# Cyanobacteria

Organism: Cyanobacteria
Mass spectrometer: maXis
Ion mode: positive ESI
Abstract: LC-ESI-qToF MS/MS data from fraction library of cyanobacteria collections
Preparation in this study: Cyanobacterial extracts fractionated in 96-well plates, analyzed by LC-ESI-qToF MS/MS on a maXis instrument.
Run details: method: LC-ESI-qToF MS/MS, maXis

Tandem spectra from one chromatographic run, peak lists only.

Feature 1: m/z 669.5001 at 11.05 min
m/e: 107.9698 226.9513 232.9806 294.9366 310.2392 311.2924 362.9202 430.9147 498.9100 504.9172 600.8668 667.3925 667.5197 667.6143
abundance: 0.31 0.88 0.26 0.35 0.28 0.51 0.52 0.66 0.58 0.28 0.28 1.00 0.41 0.36

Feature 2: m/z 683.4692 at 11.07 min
m/e: 147.0627 226.9507 239.0921 263.0497 263.1272 341.0101 371.1065 455.3661 613.3422 619.4521 625.4049 628.3526 667.6193 679.4669
abundance: 0.58 0.87 1.00 0.73 0.59 0.77 0.58 0.72 0.87 0.59 0.85 0.60 0.59 0.92

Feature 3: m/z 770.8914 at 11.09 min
m/e: 158.9640 226.9507 265.9657 294.9285 342.1787 351.0369 362.9215 430.9140 498.9025 566.8884 634.8729 669.9355 703.8603 766.5293
abundance: 0.33 1.00 0.12 0.11 0.08 0.08 0.21 0.35 0.39 0.22 0.21 0.08 0.11 0.09

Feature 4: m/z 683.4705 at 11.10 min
m/e: 147.0652 150.1270 158.9624 226.9523 266.1834 268.2980 311.2915 341.0018 431.0921 482.9236 613.3340 664.4509 680.3805 680.4272
abundance: 0.34 1.00 0.43 0.77 0.30 0.30 0.31 0.39 0.33 0.31 0.30 0.31 0.30 0.34

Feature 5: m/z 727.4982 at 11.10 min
m/e: 195.0385 226.9473 252.8904 311.1759 371.0108 371.1718 377.1614 396.1858 463.2478 590.8458 657.3711 657.5695 685.4324 724.4566
abundance: 0.24 0.34 0.23 0.23 0.24 0.24 0.28 0.23 0.24 0.26 0.29 0.24 1.00 0.23

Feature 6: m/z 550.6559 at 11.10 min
m/e: 122.0925 130.1561 175.9638 226.9549 282.3181 311.2988 395.7343 441.2107 464.5179 481.2666 497.2791 511.0023 548.3458 548.6769
abundance: 0.16 0.29 0.17 0.19 0.18 0.16 0.19 0.17 0.27 0.41 1.00 0.18 0.16 0.16

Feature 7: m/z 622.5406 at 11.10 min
m/e: 282.3101 345.0154 420.8932 455.3170 496.3582 556.7661 581.4766 582.4879 583.4805 584.4855 619.4011 619.4426 620.4204 620.9089
abundance: 0.12 0.11 0.14 0.16 0.14 0.11 1.00 0.25 0.40 0.15 0.12 0.12 0.16 0.18

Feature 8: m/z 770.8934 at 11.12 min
m/e: 158.9632 159.0076 197.1256 226.9507 227.9537 362.9305 430.9129 467.1148 469.9345 483.0021 498.9023 566.8823 634.8714 702.8630
abundance: 0.28 0.10 0.10 1.00 0.19 0.20 0.27 0.10 0.11 0.12 0.48 0.23 0.13 0.13

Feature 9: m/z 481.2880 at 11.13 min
m/e: 121.0218 135.1050 226.9491 265.9641 312.0834 314.0771 340.1754 416.2503 424.2420 441.2971 442.2971 478.2424 478.3643 479.2411
abundance: 0.09 0.09 0.08 0.09 0.10 0.13 0.11 0.08 0.11 1.00 0.24 0.10 0.09 0.09

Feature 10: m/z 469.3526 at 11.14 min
m/e: 116.0471 129.9845 130.9849 172.1142 184.8910 265.9571 296.3256 427.2755 459.9894 466.3177 466.4954 467.2406 467.3250 467.5436
abundance: 0.38 0.39 0.38 1.00 0.38 0.59 0.39 0.56 0.39 0.71 0.62 0.59 0.55 0.67

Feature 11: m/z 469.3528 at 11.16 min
m/e: 108.0773 116.0530 128.1446 172.1163 203.1018 226.9451 247.1750 265.9631 283.1698 403.1595 466.3149 466.5047 466.5339 467.5022
abundance: 0.24 0.55 0.26 1.00 0.25 0.25 0.28 0.88 0.27 0.30 0.51 0.35 0.33 0.36

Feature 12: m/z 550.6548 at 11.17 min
m/e: 122.0968 130.1592 135.1003 184.8898 209.0350 226.9511 319.2486 426.3676 464.5170 481.2708 482.2667 497.2800 498.2776 508.5511
abundance: 0.53 0.57 0.51 0.50 0.66 0.91 0.51 0.58 0.71 1.00 0.84 0.94 0.67 0.77

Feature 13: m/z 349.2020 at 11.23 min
m/e: 120.0757 160.1334 197.9814 203.0961 218.1879 226.9541 234.8065 236.2052 267.2492 280.1140 311.1124 347.1289 347.1751 347.2539
abundance: 0.52 0.61 0.55 0.48 0.53 0.45 0.52 0.64 0.67 0.43 0.41 0.45 0.44 1.00

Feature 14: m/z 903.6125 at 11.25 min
m/e: 158.9644 226.9512 227.9565 352.8024 362.9250 405.0276 469.3220 495.5594 540.8917 566.8948 634.8730 770.8419 838.8489 901.7137
abundance: 0.29 1.00 0.12 0.12 0.25 0.13 0.17 0.22 0.13 0.16 0.13 0.19 0.13 0.12

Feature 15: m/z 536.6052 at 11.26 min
m/e: 135.1165 159.9775 243.1213 249.1028 264.2289 265.9644 268.2586 284.2935 400.1880 401.9353 469.3246 470.3241 495.5378 534.5564
abundance: 0.43 0.34 0.34 0.36 0.35 0.34 0.36 0.66 0.33 0.38 1.00 0.42 0.36 0.68

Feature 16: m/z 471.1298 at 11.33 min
m/e: 116.0524 172.1145 226.9485 265.9639 270.9753 325.1710 329.1664 337.8629 405.1356 420.8708 427.2867 428.2968 429.3229 469.3286
abundance: 0.13 0.30 0.10 0.09 0.11 0.05 0.05 0.05 0.08 0.05 0.05 0.07 0.05 1.00

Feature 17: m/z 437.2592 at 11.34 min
m/e: 127.0967 149.0214 184.8866 200.1207 231.0889 232.9774 256.2962 259.1298 300.9649 357.1477 371.1654 391.1786 434.2520 435.3095
abundance: 0.55 0.55 0.86 0.68 0.72 1.00 0.63 0.75 0.62 0.69 0.83 0.82 0.56 0.73

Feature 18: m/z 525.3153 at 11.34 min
m/e: 150.1252 183.9882 184.8963 254.2518 261.1338 282.3112 317.9697 352.3875 455.3097 482.3764 522.3422 522.5588 522.5916 523.5674
abundance: 0.21 0.23 0.26 0.26 0.30 0.27 0.25 0.22 0.21 0.27 0.21 1.00 0.92 0.77

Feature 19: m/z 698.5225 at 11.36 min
m/e: 129.9892 158.9627 226.9496 260.1399 311.2926 312.2966 340.3219 362.9272 430.9127 498.8972 566.8849 696.0043 696.5032 697.0180
abundance: 0.14 0.48 1.00 0.14 0.21 0.17 0.14 0.44 0.45 0.20 0.44 0.16 0.17 0.14

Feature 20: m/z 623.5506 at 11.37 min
m/e: 98.0319 158.9623 217.0982 226.9561 265.9602 284.2826 352.8920 520.5735 581.4837 582.4861 583.4806 584.4882 585.4860 621.4144
abundance: 0.12 0.15 0.11 0.28 0.13 0.15 0.12 0.12 1.00 0.42 0.24 0.30 0.12 0.24

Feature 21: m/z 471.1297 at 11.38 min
m/e: 116.0501 117.0615 172.1135 200.9467 265.9570 267.0441 267.9620 337.1427 387.2526 411.2024 468.4976 469.2828 469.3286 469.3862
abundance: 0.19 0.18 0.34 0.16 0.21 0.17 0.19 0.16 0.17 0.17 0.17 0.38 1.00 0.39

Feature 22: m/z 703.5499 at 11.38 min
m/e: 158.9629 226.9503 230.9255 362.9220 430.9109 442.2965 479.2611 498.9027 566.8861 591.3863 592.3852 699.4972 699.9965 701.5771
abundance: 0.34 0.80 0.09 0.28 1.00 0.09 0.17 0.14 0.14 0.13 0.19 0.10 0.11 0.10

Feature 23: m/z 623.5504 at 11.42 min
m/e: 217.0805 282.3099 283.2599 406.9559 421.9123 431.9325 439.3299 441.1754 520.5717 581.4815 582.4816 583.4777 584.4824 621.4102
abundance: 0.09 0.15 0.09 0.10 0.10 0.10 0.10 0.10 0.13 1.00 0.33 0.22 0.26 0.16

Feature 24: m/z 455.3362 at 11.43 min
m/e: 158.9597 165.0869 231.0737 263.1237 291.2262 320.8696 373.1649 385.1950 452.5183 453.2069 453.2838 453.3635 453.5191 453.7915
abundance: 0.48 0.49 0.50 0.43 0.48 0.51 0.48 0.46 0.48 0.65 0.90 0.47 1.00 0.44

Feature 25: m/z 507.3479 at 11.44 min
m/e: 175.0408 226.9544 232.9743 300.9645 423.1887 437.2393 438.2391 441.2962 442.3035 464.5157 469.3308 504.5120 505.3334 505.5131
abundance: 0.19 0.27 0.19 0.23 0.23 0.34 0.33 0.52 0.22 0.19 0.50 1.00 0.53 0.40

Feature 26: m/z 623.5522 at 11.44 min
m/e: 179.1055 268.3106 311.2962 520.5741 581.4831 582.4831 583.4787 584.4818 591.3868 605.3770 620.6659 620.9137 621.4161 621.7098
abundance: 0.13 0.12 0.12 0.17 1.00 0.35 0.49 0.20 0.13 0.11 0.13 0.16 0.25 0.11

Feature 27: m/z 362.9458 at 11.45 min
m/e: 135.0009 158.9639 174.1102 186.8933 196.1154 223.1241 224.9738 226.9497 241.1643 303.1541 305.1592 343.2247 361.1483 361.3346
abundance: 0.09 0.62 0.11 0.08 0.11 0.10 0.10 1.00 0.10 0.10 0.10 0.10 0.22 0.09

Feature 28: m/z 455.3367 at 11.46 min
m/e: 158.9649 171.0593 172.1072 181.1141 325.1245 352.7427 420.2589 452.5126 452.7200 452.7963 453.1690 453.2498 453.2924 453.5121
abundance: 0.45 0.35 0.36 0.36 0.38 0.40 0.40 1.00 0.38 0.42 0.43 0.46 0.52 0.99

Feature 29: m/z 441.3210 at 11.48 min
m/e: 127.1125 239.2644 241.0376 268.2880 288.9251 306.9008 315.1628 366.2842 371.1620 401.3037 421.4020 438.2290 439.2468 439.7685
abundance: 0.31 0.28 0.26 0.27 0.32 0.29 0.48 0.28 0.50 0.26 0.32 1.00 0.37 0.39

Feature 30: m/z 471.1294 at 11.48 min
m/e: 116.0500 135.0102 158.9637 172.1129 265.9648 270.0216 286.0335 337.1400 468.2958 468.7864 469.1857 469.2519 469.3236 469.3845
abundance: 0.27 0.13 0.15 0.70 0.22 0.13 0.21 0.21 0.13 0.13 0.14 0.14 1.00 0.26

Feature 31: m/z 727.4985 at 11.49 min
m/e: 122.1035 131.1603 136.1131 150.1247 158.9614 172.1150 216.9195 226.9489 285.0617 320.8757 345.2000 362.9232 523.2747 686.4382
abundance: 0.49 0.49 0.49 0.90 0.60 0.50 0.52 0.64 0.55 1.00 0.52 0.97 0.58 0.74

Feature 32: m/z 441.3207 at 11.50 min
m/e: 150.1313 185.0831 198.0205 199.0580 242.9258 264.8730 275.1040 277.1078 371.1581 372.1727 391.2377 438.2374 438.5091 439.2434
abundance: 0.67 0.69 0.62 0.54 0.52 0.67 0.58 0.60 0.95 0.78 0.62 1.00 0.53 0.86

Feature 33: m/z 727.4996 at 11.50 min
m/e: 158.9655 226.9521 243.9629 256.9115 283.2601 294.9500 460.9543 554.4435 661.6421 669.5712 685.4311 686.4319 690.4243 711.5781
abundance: 0.68 0.55 0.38 0.37 0.37 0.41 0.39 0.55 0.44 0.42 1.00 0.75 0.54 0.42

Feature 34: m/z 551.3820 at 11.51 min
m/e: 130.1639 243.9536 266.1377 284.2960 287.1470 298.3470 464.5158 481.2560 509.5408 534.5582 548.5814 549.2980 549.3640 549.6369
abundance: 0.52 0.47 0.47 0.50 0.52 0.58 0.82 1.00 0.53 0.60 0.86 0.48 0.52 0.50

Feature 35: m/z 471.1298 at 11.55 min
m/e: 116.0526 129.9900 172.1145 173.1347 265.9611 300.9613 337.1319 359.2155 468.3454 468.8150 469.1770 469.2536 469.3215 469.3838
abundance: 0.35 0.24 1.00 0.16 0.34 0.28 0.37 0.19 0.15 0.17 0.16 0.31 0.41 0.18

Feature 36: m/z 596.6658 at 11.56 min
m/e: 153.0543 226.9501 254.2821 284.2894 313.3348 325.0599 329.2180 362.9281 441.3153 550.5928 553.4493 554.4543 555.4492 556.4526
abundance: 0.12 0.52 0.12 0.15 0.11 0.10 0.16 0.26 0.14 0.11 1.00 0.47 0.59 0.15

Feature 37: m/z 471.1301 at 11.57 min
m/e: 116.0516 172.1140 226.9492 265.9638 268.0337 403.1486 407.2212 429.3642 437.8299 469.0950 469.2635 469.2974 469.3262 469.3830
abundance: 0.53 0.95 0.30 0.50 0.37 0.24 0.21 0.23 0.22 0.27 0.52 0.50 1.00 0.25

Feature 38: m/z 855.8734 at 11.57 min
m/e: 150.1288 226.9504 243.9406 270.9862 285.2699 315.1531 324.9056 422.8778 430.9086 441.2958 566.8843 651.8649 653.8793 853.5759
abundance: 0.09 1.00 0.14 0.14 0.09 0.09 0.10 0.13 0.13 0.28 0.09 0.10 0.09 0.11

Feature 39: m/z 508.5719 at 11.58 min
m/e: 172.1176 226.9576 254.1408 256.2633 371.1574 437.2333 438.2437 439.1461 441.2953 442.3071 465.5244 469.3275 471.0990 506.5248
abundance: 0.31 0.29 0.29 0.39 0.34 0.47 0.32 0.37 1.00 0.32 0.30 0.29 0.36 0.42

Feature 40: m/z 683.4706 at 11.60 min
m/e: 151.1253 158.9637 201.1044 226.9494 231.1343 311.9237 341.0087 364.0442 379.9254 419.2191 430.9154 582.2903 629.9614 680.4472
abundance: 0.41 0.52 0.47 1.00 0.42 0.43 0.45 0.41 0.42 0.74 0.41 0.46 0.41 0.48

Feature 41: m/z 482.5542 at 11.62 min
m/e: 144.0759 158.9642 166.0961 189.0187 226.9497 254.2843 426.4007 441.2979 442.2986 443.3008 446.2861 447.2788 480.5218 480.7786
abundance: 0.16 0.29 0.18 0.19 0.48 0.19 0.18 1.00 0.45 0.19 0.16 0.17 0.26 0.19

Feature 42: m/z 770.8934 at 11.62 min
m/e: 158.9615 226.9514 265.9638 294.9473 317.0835 362.9291 430.9105 498.8954 500.9084 523.4252 566.8899 634.8777 702.8784 768.7069
abundance: 0.37 1.00 0.13 0.10 0.09 0.16 0.24 0.47 0.14 0.08 0.14 0.19 0.09 0.12

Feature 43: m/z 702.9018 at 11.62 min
m/e: 158.9631 159.9651 226.9519 227.9524 362.9268 430.9119 431.9211 498.9009 539.2899 576.8437 669.4719 699.4918 699.6229 699.9828
abundance: 0.61 0.11 0.79 0.13 0.23 1.00 0.22 0.15 0.12 0.11 0.11 0.20 0.11 0.18

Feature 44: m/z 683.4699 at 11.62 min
m/e: 150.1319 158.9652 199.1031 226.9514 228.1370 263.1305 305.1602 485.8929 599.2534 645.3588 650.9267 663.4918 680.9791 681.3960
abundance: 0.54 0.68 0.45 1.00 0.45 0.51 0.47 0.49 0.42 0.45 0.49 0.64 0.42 0.55

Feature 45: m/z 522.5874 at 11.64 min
m/e: 184.8910 254.2777 270.2793 270.3228 294.9446 366.1358 410.4566 428.1819 456.3108 464.5109 483.3492 519.3180 520.2249 520.5465
abundance: 0.51 1.00 0.68 0.50 0.50 0.51 0.52 0.53 0.70 0.63 0.89 0.56 0.51 0.80

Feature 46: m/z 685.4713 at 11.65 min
m/e: 107.9739 122.0947 136.1084 140.1451 158.9629 219.1322 265.9626 342.1786 354.9326 381.1835 597.4571 650.4343 683.4317 683.6283
abundance: 0.11 0.12 0.10 0.10 0.12 0.10 0.14 0.11 0.11 0.11 0.10 0.10 1.00 0.13

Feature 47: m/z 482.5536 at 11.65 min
m/e: 136.1433 184.1072 210.0433 212.0670 226.2482 267.1843 310.3444 343.1474 349.1974 403.2396 437.5138 441.3004 442.2945 480.5141
abundance: 0.20 0.14 0.19 0.18 0.24 0.15 0.16 0.16 0.15 0.14 0.14 1.00 0.59 0.22

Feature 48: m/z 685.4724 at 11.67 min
m/e: 177.1351 226.9493 233.1720 243.9400 265.9673 337.1357 433.4192 447.8976 549.8893 553.4557 605.9066 664.4521 683.4336 683.5636
abundance: 0.07 0.21 0.08 0.12 0.08 0.13 0.09 0.11 0.07 0.09 0.10 0.16 1.00 0.08

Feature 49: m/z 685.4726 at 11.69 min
m/e: 158.9622 226.9488 311.2924 362.9271 379.9234 447.9022 496.2647 498.9122 549.8893 653.3660 664.4510 665.4526 683.4308 683.6369
abundance: 0.07 0.22 0.07 0.06 0.13 0.09 0.06 0.07 0.06 0.07 0.07 0.12 1.00 0.07

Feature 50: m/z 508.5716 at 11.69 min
m/e: 210.1154 242.2856 256.2634 257.2631 284.2919 437.2558 441.1552 441.2944 442.3079 455.0095 465.5204 469.3358 504.9830 505.5125
abundance: 0.25 0.25 0.71 0.78 0.59 0.20 0.20 1.00 0.35 0.21 0.30 0.47 0.22 0.21

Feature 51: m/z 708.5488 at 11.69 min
m/e: 226.9514 384.1388 439.2003 440.2090 495.2640 496.2690 551.3240 552.3250 607.3875 609.3835 663.4547 664.4572 705.5104 706.1491
abundance: 0.16 0.10 0.32 0.08 1.00 0.34 0.47 0.20 0.10 0.09 0.71 0.45 0.12 0.08

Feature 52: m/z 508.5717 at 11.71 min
m/e: 95.0831 123.1082 158.9648 256.2620 257.2660 284.2938 298.3109 439.1491 441.2965 442.2965 471.1010 472.1169 505.5169 506.5273
abundance: 0.14 0.14 0.23 1.00 0.22 0.49 0.20 0.29 0.61 0.18 0.17 0.14 0.22 0.24

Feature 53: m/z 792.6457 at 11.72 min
m/e: 120.0844 123.1148 130.1583 131.1595 135.0063 136.1114 226.9536 362.9174 458.3263 463.2767 463.7711 495.2721 727.4641 789.1782
abundance: 0.09 0.08 1.00 0.12 0.10 0.29 0.23 0.12 0.08 0.13 0.10 0.14 0.15 0.08

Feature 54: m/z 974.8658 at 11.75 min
m/e: 158.9608 226.9492 265.9634 287.0980 315.1010 351.1093 362.9282 430.9073 470.9201 566.8874 634.8727 685.4414 702.8644 838.8326
abundance: 0.14 1.00 0.18 0.12 0.13 0.15 0.17 0.15 0.13 0.14 0.18 0.16 0.15 0.20

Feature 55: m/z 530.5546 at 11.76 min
m/e: 140.1451 207.1003 226.9516 227.9566 243.9444 315.1728 325.0255 334.9396 356.3098 363.1616 447.1945 489.8268 526.8575 528.5512
abundance: 0.16 0.18 0.93 0.27 0.22 0.19 0.16 0.16 0.16 0.24 0.16 0.17 0.16 1.00

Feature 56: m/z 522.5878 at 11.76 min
m/e: 184.8879 226.9452 228.2090 254.2805 270.2825 284.2918 294.9467 364.0064 453.2919 455.3180 483.2907 507.4096 519.4011 519.8208
abundance: 0.40 0.44 0.42 0.57 1.00 1.00 0.45 0.40 0.54 0.95 0.41 0.40 0.40 0.54

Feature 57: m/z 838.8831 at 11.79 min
m/e: 158.9609 173.0806 174.0761 175.1287 226.9509 362.9276 430.9113 498.9084 566.8900 634.8710 702.8575 703.8615 770.8395 838.8816
abundance: 0.36 0.32 0.12 0.12 1.00 0.35 0.38 0.14 0.53 0.28 0.19 0.17 0.19 0.12

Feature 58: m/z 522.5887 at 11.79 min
m/e: 136.1084 181.1168 184.8937 242.2813 252.8767 254.2792 270.2802 271.2822 282.3169 456.8324 465.5315 479.8757 487.3372 503.5441
abundance: 0.63 0.64 0.64 0.49 0.58 0.84 1.00 0.48 0.52 0.51 0.70 0.51 0.55 0.51

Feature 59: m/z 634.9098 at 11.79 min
m/e: 158.9638 175.0989 226.9510 265.9638 294.9367 296.9237 362.9260 430.9133 498.8981 569.3110 570.3381 597.4904 633.3255 633.4039
abundance: 0.62 0.11 1.00 0.15 0.20 0.11 0.56 0.24 0.15 0.14 0.11 0.10 0.12 0.27

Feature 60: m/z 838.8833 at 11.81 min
m/e: 158.9617 175.0832 226.9513 227.9562 294.9327 362.9278 430.9149 447.9146 478.9913 498.9001 566.8947 623.0336 634.8726 702.8575
abundance: 0.13 0.10 1.00 0.13 0.15 0.42 0.51 0.11 0.13 0.13 0.39 0.11 0.11 0.51

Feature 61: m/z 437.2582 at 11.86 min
m/e: 157.0837 184.8934 226.9496 252.8831 300.9560 310.2042 343.7080 353.1578 364.3825 371.1661 376.1919 421.3491 434.4100 435.2074
abundance: 0.56 0.59 0.69 0.52 0.84 0.51 0.65 0.51 0.67 1.00 0.53 0.49 0.59 0.55

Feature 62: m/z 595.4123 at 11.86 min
m/e: 226.9483 243.9476 252.8704 257.0170 284.3049 492.5558 525.2855 550.5888 553.4520 554.4557 555.4478 556.5311 592.6298 593.3914
abundance: 0.25 0.26 0.25 0.24 0.25 0.37 0.59 0.38 1.00 0.61 0.42 0.32 0.26 0.26

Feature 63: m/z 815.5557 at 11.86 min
m/e: 134.0984 135.1004 150.1276 151.1297 200.9494 226.9501 283.0594 305.1754 311.2495 334.1790 379.9175 521.3375 564.4271 634.6708
abundance: 0.11 0.09 1.00 0.23 0.16 0.16 0.12 0.20 0.10 0.10 0.09 0.10 0.09 0.09

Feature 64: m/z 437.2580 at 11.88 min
m/e: 129.9858 184.8909 197.9758 226.9468 268.3043 298.9829 300.9565 371.1673 372.1627 388.8483 389.2172 419.2648 435.2272 435.3011
abundance: 0.48 0.48 0.58 0.54 0.51 0.54 0.79 1.00 0.52 0.52 0.66 0.57 0.48 0.58

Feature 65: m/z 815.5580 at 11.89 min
m/e: 150.1272 151.1285 152.1325 217.0778 226.9515 228.2420 305.1679 430.9138 464.8849 508.5397 799.6443 812.7604 813.5663 813.7021
abundance: 1.00 0.23 0.09 0.10 0.47 0.11 0.15 0.16 0.09 0.10 0.09 0.10 0.13 0.10

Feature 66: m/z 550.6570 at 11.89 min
m/e: 158.9648 201.0678 226.9534 254.2829 273.0614 282.3131 421.2549 464.5125 481.2563 508.5443 509.5447 510.5836 519.3217 547.6002
abundance: 0.10 0.09 0.17 0.09 0.10 0.14 0.09 0.16 0.30 1.00 0.55 0.09 0.09 0.09

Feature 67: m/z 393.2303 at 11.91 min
m/e: 108.0752 149.0224 158.9630 226.9509 232.1308 259.1043 349.0559 349.2976 391.1276 391.1906 391.2434
abundance: 0.32 0.26 1.00 0.33 0.29 0.42 0.29 0.28 0.35 0.29 0.22

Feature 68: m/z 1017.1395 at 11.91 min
m/e: 158.9620 172.1124 197.9730 226.9493 240.9480 242.9228 243.0159 270.9799 356.2872 362.9198 508.5440 509.5449 510.5405 1013.8517
abundance: 0.11 0.07 0.06 0.19 0.06 0.07 0.06 0.07 0.06 0.09 1.00 0.53 0.11 0.07

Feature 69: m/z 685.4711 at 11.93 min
m/e: 200.9523 226.9520 242.9336 265.1552 265.9919 383.2145 451.0917 510.3368 548.9847 549.4230 614.3467 665.4414 672.4051 683.4364
abundance: 0.11 0.38 0.11 0.11 0.10 0.11 0.11 0.11 0.10 0.10 0.16 0.11 0.10 1.00

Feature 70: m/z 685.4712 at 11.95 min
m/e: 136.1140 150.1257 158.9625 177.1430 226.9475 257.0775 430.9204 469.9275 520.5789 538.0079 548.2572 683.4330 683.5462 683.6291
abundance: 0.09 0.09 0.11 0.11 0.10 0.09 0.11 0.13 0.09 0.09 0.09 1.00 0.10 0.09

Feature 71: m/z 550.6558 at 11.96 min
m/e: 104.9617 130.1277 226.9524 256.2589 257.0839 282.3151 283.3307 397.2478 401.9379 464.5180 481.2623 508.5417 509.5484 548.3470
abundance: 0.07 0.06 0.10 0.15 0.06 0.07 0.07 0.07 0.06 0.07 0.19 1.00 0.32 0.07

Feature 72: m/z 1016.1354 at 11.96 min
m/e: 158.9624 226.9495 270.9721 333.1938 401.9379 508.5431 509.5480 510.5490 619.5314 634.9064 686.8215 741.8691 945.8310 977.6871
abundance: 0.08 0.35 0.08 0.09 0.07 1.00 0.27 0.10 0.08 0.08 0.08 0.13 0.08 0.07

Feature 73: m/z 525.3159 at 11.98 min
m/e: 181.9505 184.8898 226.9567 252.8702 254.2762 270.3127 275.1205 296.3221 325.0491 371.1561 393.1965 464.5257 522.5662 523.5649
abundance: 0.18 0.30 0.17 0.23 0.31 0.15 0.20 0.15 0.21 0.16 0.15 0.28 1.00 0.63

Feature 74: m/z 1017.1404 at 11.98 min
m/e: 226.9494 383.0660 430.9135 447.9100 472.8869 473.1076 475.0574 494.5636 500.5385 508.5430 509.5441 534.2522 719.8568 809.8566
abundance: 0.38 0.09 0.11 0.15 0.09 0.10 0.09 0.10 0.09 1.00 0.46 0.08 0.11 0.09

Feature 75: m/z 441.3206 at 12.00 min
m/e: 129.9960 243.9350 252.8798 255.2270 275.1111 303.0987 310.2882 311.2810 315.1021 315.1582 401.2705 438.5028 438.7799 439.2849
abundance: 0.68 0.65 0.66 0.72 0.65 0.59 0.74 0.68 0.63 0.81 0.63 0.97 0.71 1.00

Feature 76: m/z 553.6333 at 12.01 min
m/e: 158.9605 254.2873 284.2895 298.3086 352.8922 464.5178 465.5173 508.5414 509.5464 510.5490 550.6252 551.3524 551.5972 551.6315
abundance: 0.07 0.14 0.10 0.09 0.10 0.10 0.09 1.00 0.44 0.12 0.22 0.44 0.20 0.18

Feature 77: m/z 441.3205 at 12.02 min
m/e: 111.0413 123.0796 158.9724 177.1139 270.9742 278.1559 306.8974 371.1580 390.3214 399.1978 438.2446 439.2415 439.3347 439.4140
abundance: 0.53 0.54 0.58 0.59 0.51 0.71 0.53 0.55 0.50 0.62 0.57 0.66 1.00 0.49

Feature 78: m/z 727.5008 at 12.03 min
m/e: 148.0878 175.9582 226.9486 298.9831 347.1699 362.9300 420.8998 430.9077 685.4329 686.4365 687.4375 703.4536 725.5918 725.7661
abundance: 0.13 0.13 0.39 0.12 0.13 0.25 0.17 0.18 1.00 0.51 0.16 0.14 0.14 0.15

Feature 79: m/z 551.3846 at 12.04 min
m/e: 127.1103 254.2790 282.3152 283.3186 336.2631 464.5200 465.5205 481.2579 508.5428 509.5486 510.5548 540.4108 548.5638 549.3360
abundance: 0.07 0.09 0.07 0.09 0.07 0.06 0.06 0.15 1.00 0.25 0.07 0.07 0.07 0.06

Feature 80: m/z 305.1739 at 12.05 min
m/e: 93.0719 129.9825 197.0222 212.2368 246.1000 278.1060 285.0282 303.0741 303.1038 303.1479 303.1768
abundance: 0.40 0.43 0.40 1.00 0.36 0.46 0.44 0.47 0.69 0.76 0.43

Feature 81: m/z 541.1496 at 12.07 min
m/e: 122.0946 132.9877 222.1622 226.9483 265.9618 270.9725 282.3101 302.0673 371.1603 492.5452 538.2354 538.5936 539.3132 539.6006
abundance: 0.39 0.39 0.42 0.63 0.49 0.59 0.37 0.38 0.35 0.63 0.39 1.00 0.65 0.61

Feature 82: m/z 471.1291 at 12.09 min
m/e: 116.0507 122.0992 129.9848 172.1132 173.1192 210.1185 226.9552 265.9637 270.0187 314.3434 337.1381 468.7897 469.2924 469.3815
abundance: 0.51 0.46 0.68 1.00 0.92 0.46 0.78 0.54 0.39 0.42 0.53 0.44 0.93 0.54

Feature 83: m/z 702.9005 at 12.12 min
m/e: 78.9026 158.9653 226.9495 227.9529 362.9293 364.9373 430.9116 498.9023 514.8917 566.8848 699.5059 699.7507 700.7419 701.3845
abundance: 0.09 0.39 0.96 0.11 0.35 0.09 1.00 0.25 0.09 0.17 0.09 0.11 0.12 0.10

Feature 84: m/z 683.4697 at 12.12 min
m/e: 150.1270 158.9631 226.9531 243.9382 311.2917 362.9249 392.9127 430.8998 447.9166 552.3279 595.9550 613.3405 651.8917 681.4522
abundance: 0.64 0.42 1.00 0.44 0.46 0.72 0.38 0.52 0.54 0.43 0.39 0.42 0.37 0.44

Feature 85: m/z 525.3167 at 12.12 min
m/e: 189.0105 226.2562 226.9510 241.2849 255.2901 268.2979 439.1846 455.3322 492.5462 522.5610 523.2690 523.4280 523.4683 523.5627
abundance: 0.20 0.19 0.33 0.19 0.22 0.22 0.22 0.21 0.20 1.00 0.26 0.20 0.36 0.95

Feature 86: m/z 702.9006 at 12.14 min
m/e: 158.9632 226.9516 294.9364 321.7567 362.9249 401.9314 430.9137 431.9179 498.8980 499.9017 566.8867 699.6385 700.7437 701.3834
abundance: 0.20 0.74 0.14 0.07 0.51 0.08 1.00 0.10 0.16 0.09 0.37 0.08 0.08 0.20

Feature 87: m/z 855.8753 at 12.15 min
m/e: 226.9495 265.9677 272.1874 294.9421 362.9310 430.9076 441.3081 583.8741 634.8690 719.8614 720.8499 853.5834 853.7211 853.7601
abundance: 1.00 0.15 0.11 0.19 0.24 0.16 0.15 0.15 0.15 0.16 0.11 0.15 0.14 0.15

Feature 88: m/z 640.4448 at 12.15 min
m/e: 122.0968 130.1572 136.1117 158.9648 189.0788 226.9527 232.9816 256.2485 282.3133 329.1666 347.1586 637.3896 638.3830 638.6260
abundance: 0.79 0.36 0.48 0.35 0.40 1.00 0.40 0.40 0.34 0.35 0.37 0.48 0.62 0.34

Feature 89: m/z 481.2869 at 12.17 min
m/e: 124.1194 158.9656 226.9541 230.2487 232.1247 254.2835 256.3059 257.2721 312.0890 321.1395 325.0527 441.2925 442.3006 479.2450
abundance: 0.12 0.13 0.12 0.12 0.15 0.16 0.12 0.12 0.13 0.12 0.12 1.00 0.24 0.14

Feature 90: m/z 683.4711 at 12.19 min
m/e: 136.1176 150.1264 158.9598 173.0771 222.0907 226.9513 354.3815 431.9164 439.1926 495.3119 597.3302 613.3295 627.2025 681.4254
abundance: 0.64 0.93 0.62 0.59 0.84 0.80 0.64 0.70 0.61 0.62 0.61 0.78 0.63 1.00

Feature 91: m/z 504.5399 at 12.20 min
m/e: 107.9677 158.9680 185.8880 242.2440 256.2596 284.2916 300.9682 375.8018 399.2968 435.2936 437.2345 501.3402 501.5269 502.5159
abundance: 0.35 0.25 0.25 0.27 1.00 0.43 0.26 0.27 0.23 0.24 0.84 0.30 0.28 0.31
